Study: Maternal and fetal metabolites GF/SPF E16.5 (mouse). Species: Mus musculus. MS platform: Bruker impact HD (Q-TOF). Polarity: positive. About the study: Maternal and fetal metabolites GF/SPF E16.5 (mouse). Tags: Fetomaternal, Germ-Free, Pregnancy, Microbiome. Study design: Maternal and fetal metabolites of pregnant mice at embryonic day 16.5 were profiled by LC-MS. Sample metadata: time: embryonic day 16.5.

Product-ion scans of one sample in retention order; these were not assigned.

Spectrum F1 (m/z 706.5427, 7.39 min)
m/z (Th)	Rel. Int.
80.944	0.025
87.100	0.028
118.906	0.031
124.998	0.024
126.003	0.023
135.003	0.030
166.067	0.025
178.068	0.035
178.122	0.142
179.116	0.028
184.073	1.000
185.077	0.046
186.081	0.024
274.099	0.029
291.136	0.027
356.194	0.028
361.021	0.028
454.667	0.024
523.468	0.056
546.466	0.022
596.899	0.024
602.096	0.034
618.945	0.020
640.711	0.020
661.753	0.028
662.413	0.021
704.506	0.020
706.539	0.368

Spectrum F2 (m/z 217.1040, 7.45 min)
m/z (Th)	Rel. Int.
90.977	0.095
126.938	0.079
133.924	0.067
135.927	0.103
152.934	0.071
170.905	0.071
175.992	0.099
200.988	0.056
202.013	0.151
217.103	1.000

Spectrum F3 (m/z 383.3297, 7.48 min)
m/z (Th)	Rel. Int.
82.945	0.125
95.087	0.144
109.103	0.120
117.067	0.120
131.082	0.115
137.129	0.106
147.115	0.111
149.134	0.173
162.131	0.125
169.101	0.096
185.145	0.159
187.138	0.163
189.165	0.106
193.885	0.149
205.190	0.115
213.167	0.154
227.190	0.149
231.193	0.101
236.927	0.111
255.206	0.120
271.241	0.111
273.263	0.101
278.985	0.125
289.007	0.130
320.177	0.255
337.327	0.125
365.310	0.101
383.328	1.000

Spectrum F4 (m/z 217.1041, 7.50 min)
m/z (Th)	Rel. Int.
90.975	0.078
110.914	0.048
132.957	0.092
133.933	0.163
167.021	0.082
174.955	0.085
192.908	0.044
192.993	0.058
199.036	0.071
212.987	0.082
217.105	1.000

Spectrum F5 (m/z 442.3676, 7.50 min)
m/z (Th)	Rel. Int.
147.114	0.062
159.075	0.084
174.004	0.077
175.144	0.081
177.159	0.139
180.046	0.077
182.885	0.070
189.163	0.051
190.170	0.110
203.030	0.103
220.064	0.070
227.129	0.095
256.863	0.062
260.114	0.106
265.237	0.070
265.850	0.084
316.165	0.062
343.192	0.070
357.185	0.088
365.318	0.088
401.352	0.066
415.819	0.073
417.226	0.110
423.329	0.070
424.360	0.059
427.074	0.077
438.810	0.077
442.368	1.000

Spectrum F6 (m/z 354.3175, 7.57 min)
m/z (Th)	Rel. Int.
82.942	0.824
105.039	0.736
111.061	0.471
117.074	0.588
121.067	0.559
131.089	0.912
204.886	0.500
217.945	0.971
237.107	0.677
288.121	0.588
311.353	0.324
313.289	0.471
315.860	0.500
326.297	0.441
326.866	1.000
330.792	0.824
331.297	0.912

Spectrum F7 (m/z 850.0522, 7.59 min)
m/z (Th)	Rel. Int.
218.885	0.111
245.935	0.083
305.973	0.125
333.160	0.073
408.056	0.097
457.906	0.107
471.958	0.083
475.199	0.104
523.951	0.080
536.735	0.083
565.854	0.073
587.504	0.104
596.831	0.104
609.684	0.104
661.510	0.073
675.979	0.131
677.898	0.086
681.964	0.080
688.677	0.073
782.508	0.090
794.989	0.093
806.898	0.073
808.003	1.000
808.944	0.086
808.998	0.093
812.977	0.076
833.471	0.093
848.498	0.097

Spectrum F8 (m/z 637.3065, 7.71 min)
m/z (Th)	Rel. Int.
99.115	0.021
132.088	0.031
147.118	0.024
148.120	0.021
151.015	0.031
152.973	0.021
193.012	0.021
239.049	0.024
260.990	0.034
280.302	0.021
283.104	0.023
295.116	0.033
313.203	0.025
331.221	0.024
332.213	0.035
337.024	0.217
349.224	0.026
387.783	0.022
393.087	0.142
394.079	0.018
469.118	0.047
525.178	0.139
526.191	0.040
543.207	0.030
581.248	0.534
582.243	0.149
634.375	0.019
637.306	1.000

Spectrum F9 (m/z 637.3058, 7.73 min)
m/z (Th)	Rel. Int.
83.053	0.023
105.069	0.032
141.071	0.021
142.061	0.020
169.078	0.028
251.083	0.020
254.973	0.022
302.180	0.028
337.021	0.147
339.037	0.024
344.807	0.023
360.935	0.023
371.130	0.028
378.285	0.032
393.094	0.106
394.090	0.036
469.109	0.042
525.176	0.124
526.176	0.030
527.184	0.032
581.246	0.492
582.196	0.033
582.247	0.184
583.239	0.024
598.881	0.020
616.314	0.021
629.904	0.024
637.303	1.000

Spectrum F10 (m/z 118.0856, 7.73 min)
m/z (Th)	Rel. Int.
116.521	0.097
118.085	1.000

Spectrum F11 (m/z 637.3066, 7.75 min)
m/z (Th)	Rel. Int.
80.949	0.149
161.130	0.113
175.014	0.131
186.074	0.108
189.149	0.131
232.136	0.207
291.235	0.140
321.131	0.108
337.026	0.198
339.235	0.117
355.064	0.099
393.095	0.113
445.536	0.104
459.276	0.108
471.985	0.095
505.958	0.117
510.110	0.099
523.946	0.153
525.170	0.122
544.770	0.108
549.298	0.095
552.200	0.122
554.865	0.131
581.238	1.000
582.234	0.153
590.028	0.126
635.134	0.162
637.305	0.554

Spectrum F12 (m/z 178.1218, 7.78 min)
m/z (Th)	Rel. Int.
119.050	0.280
133.084	0.058
135.920	0.080
135.969	0.084
138.091	0.106
153.933	0.103
178.120	1.000
